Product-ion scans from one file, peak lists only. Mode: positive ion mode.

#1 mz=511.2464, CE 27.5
- strong (> 25 %): 511.2452
- weak (≤ 25 %): 184.0731 464.4761

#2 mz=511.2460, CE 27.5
- strong (> 25 %): 511.2457
- weak (≤ 25 %): 69.0706 77.8876 81.0702 98.0534 102.9485 108.0204 120.1379 167.0700 263.0419 357.4081 426.9734 493.2556

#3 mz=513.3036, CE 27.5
- strong (> 25 %): 513.3033
- weak (≤ 25 %): 57.0707 67.0550 88.0763 256.2629 283.2629 339.1537 475.2741

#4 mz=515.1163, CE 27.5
- strong (> 25 %): 515.1162
- weak (≤ 25 %): 70.0776 94.0745 98.9759 106.8820 106.9676 124.9912 143.0016 158.9965 177.0068 182.2019 185.0137 219.0180 222.0294 222.8872 245.0343 363.0600 448.9027

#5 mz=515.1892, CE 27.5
- strong (> 25 %): 515.1893
- weak (≤ 25 %): 56.9655 67.0549 80.9853 81.0704 88.8942 93.0705 95.0860 98.9762 105.0706 119.0861 139.0399 147.1165 165.0555 187.9288 203.1799 209.0449 219.0187 327.2547 343.3997 347.0708 465.3004

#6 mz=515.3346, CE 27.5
- strong (> 25 %): 515.3320
- weak (≤ 25 %): 81.0706 284.2657

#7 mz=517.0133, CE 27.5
- strong (> 25 %): 174.8966
- weak (≤ 25 %): 84.0814 130.0864 136.9404 234.9087 318.9297 381.0798

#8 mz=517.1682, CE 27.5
- strong (> 25 %): 517.1679
- weak (≤ 25 %): 81.0705 85.0290 95.0861 100.1125 105.0702 109.1014 137.0601 139.0388 177.0916 182.1543 209.1654 210.1494 216.1462 233.1527 234.1570

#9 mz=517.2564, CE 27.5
- strong (> 25 %): 517.2560
- weak (≤ 25 %): 103.0389 137.0600 151.0762 175.0375 192.0194 442.2996 489.2587

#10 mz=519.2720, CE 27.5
- strong (> 25 %): 519.2716
- weak (≤ 25 %): 104.1074 137.0595 164.0791 456.2853

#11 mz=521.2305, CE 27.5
- strong (> 25 %): 521.2268
- weak (≤ 25 %): 133.1424 136.1184 505.2215

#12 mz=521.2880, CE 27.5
- strong (> 25 %): 521.2869
- weak (≤ 25 %): 55.0549 93.0705 133.9641 137.0602 139.0752 151.0754 167.0706 175.0762 223.0663 249.0235 272.7865 350.1283 377.0389 388.3326 418.7204 493.2904

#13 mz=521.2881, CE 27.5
- strong (> 25 %): 521.2874
- weak (≤ 25 %): 86.0972 104.1075 116.9383 184.0737 208.8665 250.2917 308.1424 349.4148 381.3519

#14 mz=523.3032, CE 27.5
- strong (> 25 %): 523.3101
- weak (≤ 25 %): 93.0707 167.0708 205.1531 229.0881 239.0108 355.8885 508.2793

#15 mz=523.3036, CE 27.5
- strong (> 25 %): 523.3035
- weak (≤ 25 %): 67.0550 69.0707 71.0497 81.0706 85.0292 95.0859 135.1170 139.1636 145.0290 153.1276 171.1381 172.1414 177.0551 184.0738 210.9767 385.2343

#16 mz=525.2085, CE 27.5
- strong (> 25 %): 98.9759 319.1578 481.2119 525.2106
- weak (≤ 25 %): 56.9657 84.9603 110.9756 112.9914 116.9861 131.0020 134.9969 149.0121 158.9964 173.0126 177.0072 191.0231 197.1316 201.0073 219.0179 237.0289 295.1582 337.1694 360.1835 361.1691 391.1802 439.2003 457.2083 499.2224

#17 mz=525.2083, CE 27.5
- strong (> 25 %): 98.9758 319.1583 525.2105
- weak (≤ 25 %): 56.9657 72.0327 84.9603 110.9758 112.9914 116.9862 131.0015 134.9965 149.0127 158.9967 173.0121 177.0067 191.0227 201.0075 219.0184 237.0289 277.1477 277.1771 333.1727 337.1685 361.1683 439.1995 457.2066 481.2112 507.1975

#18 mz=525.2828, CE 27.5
- strong (> 25 %): 525.2822
- weak (≤ 25 %): 137.0600 151.0758 167.0703 510.2560

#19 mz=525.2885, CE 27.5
- strong (> 25 %): 525.2886
- weak (≤ 25 %): 137.0235

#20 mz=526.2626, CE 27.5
- strong (> 25 %): 398.2149 526.2627
- weak (≤ 25 %): 196.1696 236.1621 246.0948 266.1354 300.1417 324.2161 364.2094 399.2186 410.1794 428.1901 482.2418

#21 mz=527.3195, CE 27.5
- strong (> 25 %): 527.3192
- weak (≤ 25 %): 137.0596 198.9732 333.0669

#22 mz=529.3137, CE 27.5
- strong (> 25 %): 529.3140
- weak (≤ 25 %): 167.0703 294.9451 302.1715 485.3211 499.2668 514.2908

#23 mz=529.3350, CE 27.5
- strong (> 25 %): 529.3346
- weak (≤ 25 %): 367.2824 403.2085

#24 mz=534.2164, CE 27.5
- strong (> 25 %): 315.1049

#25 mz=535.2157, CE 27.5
- strong (> 25 %): 535.2151
- weak (≤ 25 %): 67.0548 69.0345 69.0707 72.9883 79.0545 81.0707 85.0292 93.0701 95.0862 109.1020 119.0858 121.0647 121.1015 127.0389 135.8223 233.1539 241.0876 251.1651 267.0916 269.1741 285.1008 343.1165 367.1385 485.1669

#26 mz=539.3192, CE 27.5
- strong (> 25 %): 539.3193
- weak (≤ 25 %): 69.0455 185.0426

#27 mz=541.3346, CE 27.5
- strong (> 25 %): 541.3346
- weak (≤ 25 %): 88.0762 102.0917 185.0426 256.2642 311.2945

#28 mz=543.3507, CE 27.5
- strong (> 25 %): 543.3500
- weak (≤ 25 %): 55.0550 57.0707 67.0548 79.0550 81.0281 81.0706 93.0705 95.0860 105.0704 125.0594 313.3024 322.8891

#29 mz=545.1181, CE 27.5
- strong (> 25 %): 56.9656 98.9758 116.9862 143.0016 158.9965 161.0121 177.0071 219.0176 333.0489 485.0966
- weak (≤ 25 %): 84.9604 110.9757 112.9914 124.9911 128.9861 131.0015 146.9965 170.9964 185.0122 189.0070 201.0069 203.0226 209.0119 227.0227 237.0286 245.0332 351.0600 467.0859

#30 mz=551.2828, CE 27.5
- strong (> 25 %): 551.2823
- weak (≤ 25 %): 69.1058 389.2301

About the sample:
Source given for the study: Ardisia japonica
Instrument: Q Exactive
Project: Reference metabolome of Ardisia japonica, several tissues, redundant spectra removed
